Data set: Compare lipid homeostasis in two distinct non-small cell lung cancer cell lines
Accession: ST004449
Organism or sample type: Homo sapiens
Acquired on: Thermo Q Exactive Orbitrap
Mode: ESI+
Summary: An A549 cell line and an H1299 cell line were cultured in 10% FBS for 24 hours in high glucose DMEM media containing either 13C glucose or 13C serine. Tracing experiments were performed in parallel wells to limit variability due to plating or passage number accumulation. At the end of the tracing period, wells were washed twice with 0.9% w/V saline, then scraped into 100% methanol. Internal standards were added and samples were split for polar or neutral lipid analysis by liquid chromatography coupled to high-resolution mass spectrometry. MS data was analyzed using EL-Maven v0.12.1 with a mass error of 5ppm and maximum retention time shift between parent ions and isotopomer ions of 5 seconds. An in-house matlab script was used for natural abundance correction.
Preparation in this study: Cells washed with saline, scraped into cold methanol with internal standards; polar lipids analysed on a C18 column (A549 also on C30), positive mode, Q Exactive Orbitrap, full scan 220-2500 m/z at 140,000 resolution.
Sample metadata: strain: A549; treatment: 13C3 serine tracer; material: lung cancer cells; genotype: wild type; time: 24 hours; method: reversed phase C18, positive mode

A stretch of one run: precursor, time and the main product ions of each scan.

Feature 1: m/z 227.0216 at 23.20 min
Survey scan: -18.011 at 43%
| m/z | rel. int. |
|---|---|
| 56.0673 | 90 |
| 57.0178 | 100 |
| 94.9767 | 94 |

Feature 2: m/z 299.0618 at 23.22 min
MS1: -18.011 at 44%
| m/z | rel. int. |
|---|---|
| 50.9312 | 5 |
| 68.0669 | 6 |
| 72.9410 | 7 |
| 73.0466 | 11 |
| 227.0381 | 10 |
| 267.0187 | 12 |
| 268.9963 | 21 |
| 283.0470 | 45 |
| 285.0275 | 100 |
| 295.1495 | 8 |
| 299.0623 | 13 |

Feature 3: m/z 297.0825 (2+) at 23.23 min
| m/z | rel. int. |
|---|---|
| 281.0501 | 10 |
| 283.0297 | 19 |
| 299.0609 | 100 |

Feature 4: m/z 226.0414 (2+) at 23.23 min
| m/z | rel. int. |
|---|---|
| 226.0412 | 4 |
| 228.0402 | 100 |
| 230.0195 | 11 |

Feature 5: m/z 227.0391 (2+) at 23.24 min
| m/z | rel. int. |
|---|---|
| 227.0395 | 16 |
| 229.0366 | 100 |
| 231.0161 | 12 |

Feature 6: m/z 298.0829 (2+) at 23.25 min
| m/z | rel. int. |
|---|---|
| 282.0509 | 8 |
| 284.0302 | 18 |
| 300.0615 | 100 |

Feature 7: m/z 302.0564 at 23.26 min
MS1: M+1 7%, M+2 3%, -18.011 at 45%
| m/z | rel. int. |
|---|---|
| 56.9941 | 85 |
| 80.0752 | 93 |
| 122.9937 | 100 |
| 137.9911 | 95 |
| 189.8237 | 100 |

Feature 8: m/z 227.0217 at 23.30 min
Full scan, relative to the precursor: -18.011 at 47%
| m/z | rel. int. |
|---|---|
| 61.9530 | 81 |
| 71.0853 | 100 |
| 168.9015 | 88 |

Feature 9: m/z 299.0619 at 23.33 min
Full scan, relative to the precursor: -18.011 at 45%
| m/z | rel. int. |
|---|---|
| 73.0467 | 16 |
| 91.0575 | 9 |
| 225.0414 | 8 |
| 267.0171 | 11 |
| 268.9956 | 16 |
| 283.0470 | 55 |
| 285.0268 | 100 |

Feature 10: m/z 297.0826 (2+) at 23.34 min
| m/z | rel. int. |
|---|---|
| 281.0503 | 11 |
| 283.0299 | 19 |
| 299.0611 | 100 |

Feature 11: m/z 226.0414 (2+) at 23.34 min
| m/z | rel. int. |
|---|---|
| 228.0400 | 100 |
| 230.0192 | 12 |

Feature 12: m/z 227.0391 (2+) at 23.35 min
| m/z | rel. int. |
|---|---|
| 217.3213 | 4 |
| 227.0395 | 10 |
| 229.0367 | 100 |
| 231.0178 | 12 |
